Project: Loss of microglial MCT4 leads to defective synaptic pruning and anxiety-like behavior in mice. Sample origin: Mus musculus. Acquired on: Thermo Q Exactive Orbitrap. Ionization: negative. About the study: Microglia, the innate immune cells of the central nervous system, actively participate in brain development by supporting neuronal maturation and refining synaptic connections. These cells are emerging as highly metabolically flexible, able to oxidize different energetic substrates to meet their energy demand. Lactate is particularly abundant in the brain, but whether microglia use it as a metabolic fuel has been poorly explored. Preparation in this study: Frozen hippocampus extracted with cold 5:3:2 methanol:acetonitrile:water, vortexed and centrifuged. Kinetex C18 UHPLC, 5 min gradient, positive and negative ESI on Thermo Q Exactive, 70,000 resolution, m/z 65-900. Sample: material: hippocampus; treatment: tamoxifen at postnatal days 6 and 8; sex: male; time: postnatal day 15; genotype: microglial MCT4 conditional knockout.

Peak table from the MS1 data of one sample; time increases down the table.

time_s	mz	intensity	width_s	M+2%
42	171.101	3.4e4	3	-
42	210.982	3.2e4	2	-
42	303.012	2.0e4	3	-
42	265.056	2.0e4	2	-
42	365.134	1.9e4	2	-
42	326.110	1.2e4	2	-
43	134.046	9.7e4	3	-
43	237.988	2.6e4	3	-
43	289.055	2.0e4	5	-
43	166.995	1.5e4	3	-
43	293.063	1.0e4	4	-
43	161.099	9.8e4	6	-
43	186.019	4.9e4	3	-
43	243.966	4.8e4	5	-
43	194.945	4.5e4	3	-
43	255.012	2.2e4	6	-
43	196.894	2.1e4	3	-
43	299.098	1.7e4	3	-
43	214.014	1.3e4	2	-
43	347.058	1.3e4	2	-
43	171.005	1.3e4	4	-
43	265.020	1.1e4	2	-
43	256.991	1.0e4	2	-
43	115.919	3.0e4	5	-
43	228.965	1.7e4	3	-
43	201.019	1.4e4	2	-
43	190.987	1.4e4	2	-
43	154.946	1.2e4	3	-
43	105.044	1.1e4	5	-
43	154.974	6.9e3	2	-
44	136.890	7.4e4	4	-
44	95.979	4.1e4	5	-
44	152.926	3.8e4	2	-
44	150.937	2.1e4	2	-
44	197.974	2.0e4	4	-
44	176.935	2.0e4	4	-
44	98.972	1.4e4	2	-
44	207.105	1.4e4	5	-
44	254.958	1.3e4	2	-
44	172.885	9.3e3	2	-
44	244.013	9.0e3	2	-
44	104.985	6.7e4	3	-
44	108.995	5.9e4	4	-
44	118.965	5.1e4	3	-
44	236.971	5.0e4	6	-
44	146.996	4.9e4	3	-
44	270.003	4.6e4	4	-
44	189.007	4.3e4	3	-
44	174.946	3.9e4	4	-
44	172.957	3.7e4	5	-
44	194.905	3.6e4	3	-
44	76.968	3.6e4	4	-
44	146.960	3.2e4	4	-
44	168.948	2.8e4	3	-
44	194.937	2.7e4	3	-
44	192.964	2.4e4	4	-
44	201.024	2.0e4	6	-
44	220.959	1.7e4	5	-
44	90.932	1.7e4	2	-
44	202.002	1.5e4	2	-
44	151.951	1.4e4	3	-
44	255.987	1.3e4	2	-
44	210.921	1.3e4	2	-
44	91.930	1.2e4	2	-
44	187.009	1.0e4	3	-
44	182.963	1.0e4	2	-
44	213.907	9.5e3	2	-
44	180.921	8.3e3	2	-
45	290.945	9.8e4	4	-
45	168.027	8.0e4	2	-
45	167.043	6.4e4	4	-
45	188.971	6.2e4	3	-
45	157.012	4.7e4	6	-
45	156.942	4.2e4	1	-
45	163.999	3.9e4	4	-
45	177.967	3.3e4	5	-
45	193.962	3.3e4	4	-
45	221.957	3.0e4	6	-
45	369.021	3.0e4	2	-
45	136.961	2.7e4	2	-
45	176.043	2.2e4	3	-
45	216.928	2.0e4	3	-
45	154.011	1.9e4	2	-
45	271.998	1.6e4	3	-
45	196.022	1.5e4	2	-
45	259.970	1.2e4	2	-
45	207.989	1.2e4	3	-
45	202.048	1.1e4	2	-
45	154.927	1.0e4	3	-
45	159.014	8.1e3	3	-
45	134.972	6.9e4	2	-
45	178.933	6.4e4	1	-
45	118.950	4.2e4	2	-
45	115.000	3.5e4	2	-
45	185.090	3.3e4	2	-
45	71.010	3.0e4	2	-
45	270.942	3.0e4	1	-
45	200.954	2.9e4	2	-
45	222.014	2.2e4	4	-
45	148.988	1.7e4	2	-
45	192.948	1.3e4	2	-
45	240.996	1.1e4	4	-
46	206.928	9.7e4	1	-
46	162.967	7.8e4	2	-
46	220.944	7.7e4	2	-
46	234.923	7.3e4	2	-
46	152.977	6.5e4	2	-
46	116.958	4.7e4	2	-
46	288.932	4.4e4	2	-
46	164.956	4.4e4	2	-
46	160.948	3.9e4	2	-
46	214.939	1.8e4	2	-
46	256.996	1.3e4	2	-
46	213.085	9.6e4	3	-
46	248.996	8.9e4	2	-
46	344.958	8.6e4	2	-
46	330.942	8.0e4	2	-
46	178.972	7.3e4	5	-
46	264.913	7.0e4	2	-
46	331.000	5.8e4	2	-
46	314.968	4.6e4	2	-
46	412.945	4.5e4	2	-
46	332.958	4.2e4	2	-
46	316.927	4.2e4	2	-
46	332.901	4.1e4	1	-
46	328.984	3.9e4	2	-
46	302.947	3.8e4	2	-
46	299.006	3.7e4	8	-
46	250.955	3.2e4	2	-
46	234.981	2.9e4	2	-
46	318.921	2.5e4	2	-
46	168.951	2.2e4	2	-
46	191.994	2.2e4	2	-
46	414.904	2.1e4	2	-
46	260.975	2.0e4	3	-
46	116.971	2.0e4	3	-
46	284.916	1.9e4	2	-
46	298.931	1.9e4	4	-
46	282.957	1.4e4	2	-
46	198.074	1.3e4	2	-
46	130.040	8.2e3	5	-
47	264.971	8.8e4	3	-
47	276.991	7.9e4	4	-
47	360.932	7.3e4	5	-
47	346.916	6.3e4	2	-
47	444.950	6.0e4	4	-
47	345.015	5.8e4	2	-
47	428.919	5.0e4	2	-
47	442.992	4.9e4	3	-
47	428.977	4.0e4	2	-
47	426.961	4.0e4	2	-
47	348.932	3.8e4	6	-
47	510.922	3.4e4	3	-
47	358.994	3.0e4	3	-
47	430.934	2.8e4	3	-
47	206.010	2.4e4	4	-
47	455.013	2.1e4	2	-
47	526.953	1.8e4	3	-
47	360.953	1.8e4	5	-
47	458.929	1.7e4	4	-
47	364.945	1.6e4	4	-
47	217.033	1.2e4	2	-
47	121.039	1.1e4	4	-
47	362.948	9.9e4	5	-
47	194.988	7.4e4	4	-
47	442.935	4.2e4	3	-
47	608.899	3.8e4	3	-
47	526.896	3.7e4	4	-
47	592.925	2.3e4	2	-
47	690.902	2.3e4	3	-
47	606.941	2.2e4	2	-
47	594.884	2.0e4	3	-
47	460.964	1.6e4	2	-
47	198.981	1.6e4	4	-
47	280.984	1.2e4	2	-
47	470.987	9.1e4	3	-
47	458.966	7.7e4	3	-
47	622.915	5.5e4	3	-
47	85.039	3.9e4	16	-
47	456.971	3.2e4	3	-
47	229.059	2.7e4	6	-
47	278.950	2.6e4	5	-
47	704.918	2.4e4	3	-
47	469.029	2.4e4	3	-
47	552.990	2.3e4	3	-
47	676.886	1.9e4	2	-
47	240.973	1.6e4	5	-
48	373.010	8.0e4	3	-
48	568.964	7.9e4	3	-
48	374.968	7.6e4	4	-
48	243.075	7.1e4	3	-
48	460.924	5.9e4	4	-
48	540.912	5.3e4	3	-
48	624.873	5.0e4	3	-
48	458.909	3.9e4	4	-
48	664.983	3.7e4	2	-
48	524.938	3.6e4	3	-
48	554.949	3.4e4	3	-
48	720.891	3.4e4	3	-
48	556.943	3.4e4	3	-
48	706.876	3.3e4	3	-
48	567.005	3.3e4	3	-
48	127.995	3.1e4	3	-
48	171.026	3.0e4	4	-
48	652.925	3.0e4	3	-
48	650.968	2.6e4	2	-
48	788.878	2.5e4	2	-
48	540.969	2.5e4	3	-
48	542.928	2.4e4	3	-
48	834.842	2.4e4	2	-
48	610.857	2.3e4	4	-
48	818.868	2.2e4	2	-
48	692.861	2.0e4	2	-
48	462.922	2.0e4	4	-
48	396.983	1.9e4	4	-
48	436.927	1.8e4	4	-
48	790.837	1.7e4	3	-
48	160.967	1.6e4	5	-
48	636.952	1.5e4	2	-
48	900.871	1.4e4	2	-
48	325.078	1.3e4	2	-
48	396.908	1.3e4	2	-
48	734.928	1.2e4	2	-
48	696.931	7.6e4	3	-
48	570.923	5.9e4	3	-
48	680.957	5.7e4	3	-
48	638.889	5.6e4	3	-
48	586.897	5.5e4	3	-
48	666.941	5.4e4	3	-
48	472.945	5.3e4	3	-
48	722.849	4.1e4	3	-
48	556.885	3.9e4	4	-
48	736.864	3.8e4	3	-
48	572.918	3.4e4	3	-
48	764.918	3.0e4	2	-
48	778.934	2.9e4	2	-
48	714.861	2.8e4	3	-
48	700.888	2.8e4	2	-
48	810.882	2.6e4	2	-
48	820.828	2.6e4	3	-
48	558.902	2.5e4	3	-
48	738.821	2.3e4	3	-
48	748.944	2.3e4	2	-
48	698.930	2.3e4	2	-
48	804.853	2.3e4	3	-
48	708.834	2.1e4	4	-
48	766.876	1.7e4	2	-
48	556.907	1.6e4	2	-
48	534.903	1.6e4	3	-
48	612.854	1.1e4	3	-
48	558.940	9.9e3	2	-
49	630.902	9.7e4	2	-
49	682.915	7.1e4	3	29
49	488.919	7.1e4	4	-
49	712.905	7.0e4	2	-
49	698.889	6.7e4	3	-
49	210.962	6.6e4	5	-
49	728.880	3.9e4	2	-
49	794.908	3.5e4	2	-
49	780.892	3.4e4	3	-
49	668.899	3.3e4	3	-
49	684.873	3.2e4	2	-
49	796.866	3.0e4	2	-
49	632.902	2.9e4	2	-
49	113.992	2.5e4	5	-
49	752.838	2.4e4	2	-
49	714.904	2.3e4	2	-
49	588.894	2.1e4	3	-
49	82.002	2.0e4	3	-
49	474.903	1.9e4	4	-
49	129.966	1.9e4	3	-
49	520.868	1.8e4	2	-
49	918.803	1.7e4	2	-
49	242.950	1.6e4	3	-
49	656.863	1.5e4	2	-
49	642.846	1.3e4	2	-
49	548.899	7.9e4	3	-
49	616.886	6.9e4	3	-
49	654.862	6.2e4	2	-
49	504.894	5.7e4	3	-
49	534.884	4.4e4	3	-
49	137.995	4.3e4	7	-
49	602.871	4.3e4	2	-
49	618.885	3.5e4	3	-
49	438.904	3.2e4	3	-
49	392.901	2.8e4	5	-
49	646.876	2.7e4	2	-
49	550.897	2.6e4	2	-
49	296.958	2.4e4	4	-
49	670.834	2.4e4	2	-
49	632.859	2.2e4	3	-
49	572.881	1.9e4	2	-
49	536.881	1.8e4	2	-
49	478.896	1.6e4	2	-
49	626.872	1.5e4	3	-
49	836.800	1.5e4	3	-
49	221.984	1.5e4	5	-
49	127.007	1.3e4	2	-
49	412.957	1.0e4	3	-
49	310.934	8.1e4	4	-
49	490.914	7.1e4	3	-
49	324.913	6.8e4	3	-
49	408.912	5.9e4	4	-
49	476.898	5.2e4	4	-
49	422.891	4.3e4	3	-
49	640.846	4.3e4	3	-
49	572.860	3.0e4	3	-
49	506.889	2.8e4	3	-
49	656.820	2.6e4	3	-
49	474.883	2.5e4	5	-
49	271.081	2.1e4	3	-
49	492.912	2.0e4	3	-
49	492.873	1.7e4	2	-
49	143.969	1.5e4	3	-
49	410.909	1.5e4	2	-
49	452.901	1.4e4	3	-
50	280.944	7.2e4	6	-
50	212.956	5.6e4	5	-
50	376.906	5.0e4	5	-
50	296.918	4.7e4	4	-
50	394.895	4.3e4	3	-
50	542.870	4.0e4	4	-
50	558.844	3.0e4	3	-
50	392.880	2.8e4	2	-
50	462.883	2.7e4	4	-
50	294.924	2.4e4	6	-
50	217.033	2.3e4	2	-
50	380.919	2.3e4	5	-
50	626.831	2.2e4	4	-
50	312.932	2.0e4	3	-
50	490.878	1.7e4	3	-
50	256.947	1.7e4	6	-
50	314.905	1.6e4	5	-
50	512.880	1.5e4	2	-
50	282.942	1.3e4	3	-
50	520.888	1.1e4	2	-
50	139.974	8.2e3	7	-
50	278.929	9.4e4	6	-
50	226.936	3.1e4	5	-
50	446.909	2.9e4	5	-
50	460.867	2.9e4	4	-
50	116.977	2.5e4	7	-
50	380.880	2.2e4	3	-
50	233.008	2.0e4	2	-
50	310.898	1.4e4	3	-
50	408.875	1.2e4	2	-
50	116.971	8.8e3	6	-
51	182.967	6.1e4	8	-
51	280.887	5.9e4	3	-
51	362.890	5.2e4	3	-
51	294.903	4.4e4	4	-
51	364.906	4.2e4	4	-
51	266.929	3.6e4	4	-
51	378.864	2.8e4	3	-
51	198.941	2.6e4	5	-
51	314.980	2.5e4	8	-
51	430.878	2.5e4	2	-
51	304.906	2.4e4	3	-
51	218.992	2.1e4	2	-
51	282.903	2.1e4	3	-
51	250.955	1.9e4	3	-
51	196.946	1.8e4	3	-
51	446.852	1.7e4	2	-
51	280.927	1.6e4	5	-
51	146.951	1.4e4	3	-
51	448.867	1.4e4	2	-
51	300.889	1.3e4	3	-
51	432.836	1.3e4	2	-
51	303.083	1.3e4	5	-
51	414.904	1.3e4	2	-
51	257.065	1.2e4	2	-
51	252.892	1.1e4	3	-
51	316.927	1.1e4	3	-
51	432.893	1.1e4	2	-
51	296.882	8.7e3	3	-
51	225.061	7.9e3	3	-
51	264.913	9.7e4	3	-
51	248.939	6.2e4	4	-
51	176.983	6.0e4	15	-
51	266.872	4.8e4	3	-
51	348.874	3.8e4	3	-
51	219.014	3.7e4	2	-
51	131.081	3.6e4	11	-
51	332.901	3.4e4	3	-
51	180.951	2.8e4	5	-
51	228.064	2.8e4	3	-
51	236.918	2.6e4	4	-
51	196.925	2.5e4	5	-
51	198.074	2.5e4	3	-
51	212.090	2.3e4	7	-
51	172.986	2.2e4	3	-
51	350.890	2.2e4	2	-
51	320.879	2.0e4	3	-
51	318.885	1.9e4	3	-
51	289.067	1.9e4	4	-
51	364.849	1.8e4	3	-
51	102.961	1.6e4	5	-
51	232.965	1.5e4	3	-
51	334.916	1.4e4	2	-
51	266.912	1.4e4	2	-
